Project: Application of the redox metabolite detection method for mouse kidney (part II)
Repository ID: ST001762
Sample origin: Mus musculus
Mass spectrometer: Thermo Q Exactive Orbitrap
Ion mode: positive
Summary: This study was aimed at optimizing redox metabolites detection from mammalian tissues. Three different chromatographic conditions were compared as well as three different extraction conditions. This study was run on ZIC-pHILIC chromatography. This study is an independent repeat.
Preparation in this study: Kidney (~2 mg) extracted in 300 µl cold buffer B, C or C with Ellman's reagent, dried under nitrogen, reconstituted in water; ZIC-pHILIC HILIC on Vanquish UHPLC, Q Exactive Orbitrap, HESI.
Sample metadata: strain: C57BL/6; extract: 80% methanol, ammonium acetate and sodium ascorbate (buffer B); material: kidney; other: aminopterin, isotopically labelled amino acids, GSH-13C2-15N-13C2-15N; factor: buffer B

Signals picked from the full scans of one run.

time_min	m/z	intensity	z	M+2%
4.92	454.120	6.1e4	-	-
4.92	103.054	5.9e4	-	-
4.92	272.149	5.7e4	-	-
4.92	332.279	4.0e4	-	-
4.92	468.390	3.7e4	-	-
4.95	150.076	3.6e5	-	-
4.95	242.222	1.6e5	-	-
4.95	338.087	1.2e5	-	-
4.95	166.094	6.9e4	-	-
4.95	371.032	6.7e4	-	-
4.95	464.145	6.4e4	-	-
4.95	526.432	5.3e4	-	-
4.97	223.069	3.7e5	-	-
4.97	289.040	3.1e5	-	-
4.97	208.100	1.1e5	-	-
4.97	311.022	7.7e4	-	-
4.97	322.107	7.7e4	-	-
4.97	221.059	5.9e4	-	-
4.97	225.196	5.9e4	-	-
4.97	620.437	5.8e4	-	-
4.97	394.353	5.7e4	-	-
4.97	473.320	4.7e4	-	-
4.97	355.116	3.4e4	-	-
5.00	229.155	3.4e5	1	-
5.00	245.077	2.6e5	-	-
5.00	193.101	9.5e4	-	-
5.00	252.071	7.8e4	-	-
5.00	330.060	7.3e4	-	-
5.00	327.078	7.1e4	-	-
5.00	268.190	5.5e4	-	-
5.00	449.367	5.2e4	-	-
5.00	313.176	4.5e4	-	-
5.00	147.984	4.5e4	-	-
5.00	312.362	3.9e4	-	-
5.00	342.170	3.8e4	-	-
5.02	302.125	2.7e5	-	-
5.02	312.152	1.9e5	-	-
5.02	236.022	1.1e5	-	-
5.02	336.105	5.6e4	-	-
5.02	250.105	4.8e4	-	-
5.02	148.025	4.7e4	-	-
5.02	221.153	4.5e4	-	-
5.02	177.055	3.8e4	-	-
5.05	276.180	2.0e5	-	-
5.05	139.098	1.1e5	-	-
5.05	204.087	9.9e4	-	-
5.05	170.118	5.2e4	-	-
5.05	170.165	4.6e4	-	-
5.05	448.350	4.3e4	-	-
5.07	278.269	8.2e4	-	-
5.07	289.176	7.5e4	-	-
5.07	220.178	4.4e4	-	-
5.10	103.956	1.6e5	-	-
5.10	109.101	6.9e4	-	-
5.10	371.101	6.4e4	-	-
5.10	282.118	5.9e4	-	-
5.10	336.311	5.7e4	-	-
5.10	115.112	4.5e4	-	-
5.10	126.066	4.4e4	-	-
5.10	332.279	4.3e4	-	-
5.10	159.157	4.3e4	-	-
5.10	191.111	4.3e4	-	-
5.10	186.185	4.2e4	-	-
5.12	429.133	1.5e5	-	-
5.12	202.035	5.4e4	-	-
5.12	139.075	5.3e4	-	-
5.12	221.998	5.1e4	-	-
5.12	343.114	4.8e4	-	-
5.12	206.067	4.7e4	-	-
5.12	252.123	4.5e4	-	-
5.15	201.052	2.8e5	-	-
5.15	137.002	1.8e5	-	-
5.15	164.038	1.7e5	-	-
5.15	245.998	1.5e5	-	-
5.15	404.143	8.4e4	-	-
5.15	223.034	6.0e4	-	-
5.15	758.221	5.5e4	-	-
5.15	241.992	5.3e4	-	-
5.15	231.097	4.6e4	-	-
5.17	98.984	6.4e4	-	-
5.17	265.180	6.4e4	-	-
5.17	247.129	6.3e4	-	-
5.17	229.118	5.9e4	-	-
5.17	444.332	5.3e4	-	-
5.17	247.227	4.7e4	-	-
5.17	201.160	3.9e4	-	-
5.20	184.024	3.0e5	-	-
5.20	146.027	1.8e5	-	-
5.20	119.035	1.6e5	-	-
5.20	143.154	1.3e5	-	-
5.20	130.123	7.7e4	-	-
5.20	198.113	6.0e4	-	-
5.20	188.129	5.1e4	-	-
5.20	360.977	4.7e4	-	-
5.20	405.300	3.8e4	-	-
5.22	240.109	4.2e5	1	-
5.22	239.994	1.1e5	-	-
5.22	210.135	8.8e4	-	-
5.22	196.061	6.2e4	-	-
5.22	230.175	5.4e4	-	-
5.22	155.154	4.7e4	-	-
5.22	205.118	4.5e4	-	-
5.22	309.227	3.6e4	-	-
5.25	362.086	3.0e5	-	-
5.25	137.038	2.0e5	-	-
5.25	183.101	2.0e5	-	-
5.25	287.222	6.9e4	-	-
5.25	224.186	6.5e4	-	-
5.25	178.035	6.3e4	-	-
5.25	179.064	5.4e4	-	-
5.25	476.199	5.3e4	-	-
5.25	128.071	5.3e4	-	-
5.25	550.217	4.8e4	-	-
5.27	148.060	3.4e5	-	-
5.27	137.054	2.3e5	-	-
5.27	137.004	2.2e5	-	-
5.27	137.036	1.4e5	-	-
5.27	202.992	1.0e5	-	-
5.27	112.051	8.4e4	-	-
5.27	89.107	7.4e4	-	-
5.27	424.363	5.8e4	-	-
5.27	156.102	5.8e4	-	-
5.27	193.002	5.7e4	-	-
5.27	150.027	4.3e4	-	-
5.27	157.086	3.7e4	-	-
5.29	121.028	8.8e4	-	-
5.29	166.098	7.6e4	-	-
5.29	236.150	5.9e4	-	-
5.29	169.170	5.1e4	-	-
5.29	142.086	5.0e4	-	-
5.29	196.984	4.6e4	-	-
5.29	234.918	4.4e4	-	-
5.29	256.175	4.1e4	-	-
5.29	244.933	3.9e4	-	-
5.32	137.033	7.4e4	-	-
5.32	228.098	6.9e4	-	-
5.32	464.144	5.3e4	-	-
5.32	471.106	5.0e4	-	-
5.32	129.091	4.9e4	-	-
5.34	181.010	3.3e5	-	-
5.34	311.040	2.7e5	-	-
5.34	160.025	1.6e5	-	-
5.34	296.063	1.2e5	-	-
5.34	200.128	1.1e5	-	-
5.34	328.175	8.0e4	-	-
5.34	159.020	7.3e4	-	-
5.34	197.078	6.4e4	-	-
5.34	171.076	3.9e4	-	-
5.34	111.117	3.4e4	-	-
5.37	166.107	5.9e4	-	-
5.37	811.669	5.7e4	-	-
5.37	380.337	4.9e4	-	-
5.37	298.347	4.3e4	-	-
5.37	397.159	3.6e4	-	-
5.39	178.086	9.2e4	-	-
5.39	312.362	4.9e4	-	-
5.39	185.117	4.6e4	-	-
5.42	256.097	7.9e4	-	-
5.42	335.006	7.9e4	-	-
5.42	710.139	7.4e4	-	-
5.42	612.182	4.0e4	-	-
5.44	308.097	1.0e5	-	-
5.44	244.111	7.2e4	-	-
5.44	400.888	5.0e4	-	-
5.44	254.175	4.6e4	-	-
5.44	147.080	4.4e4	-	-
5.44	165.091	3.8e4	-	-
5.44	122.069	3.7e4	-	-
5.47	268.140	4.3e5	1	-
5.47	129.066	2.9e5	-	-
5.47	111.055	1.8e5	-	-
5.47	247.092	1.1e5	-	-
5.47	275.157	9.6e4	-	-
5.47	173.154	5.2e4	-	-
5.47	74.099	5.2e4	-	-
5.47	358.201	4.7e4	-	-
5.47	131.118	4.3e4	-	-
5.47	300.201	4.2e4	-	-
5.47	237.170	4.2e4	-	-
5.47	685.204	3.9e4	-	-
5.47	245.222	3.9e4	-	-
5.49	401.251	2.9e5	1	-
5.49	168.077	1.2e5	-	-
5.49	144.927	7.5e4	-	-
5.49	144.096	7.2e4	-	-
5.49	142.123	6.1e4	-	-
5.52	353.107	3.0e5	-	-
5.52	271.140	2.4e5	-	-
5.52	521.381	8.5e4	-	-
5.52	146.106	5.6e4	-	-
5.52	145.099	4.2e4	-	-
5.52	125.060	3.5e4	-	-
5.52	140.959	3.4e4	-	-
5.54	330.079	1.2e5	-	-
5.54	322.910	6.7e4	-	-
5.57	411.147	1.8e5	-	-
5.57	206.067	4.1e4	-	-
5.59	239.050	9.0e4	-	-
5.59	176.066	8.5e4	-	-
5.59	320.046	8.1e4	-	-
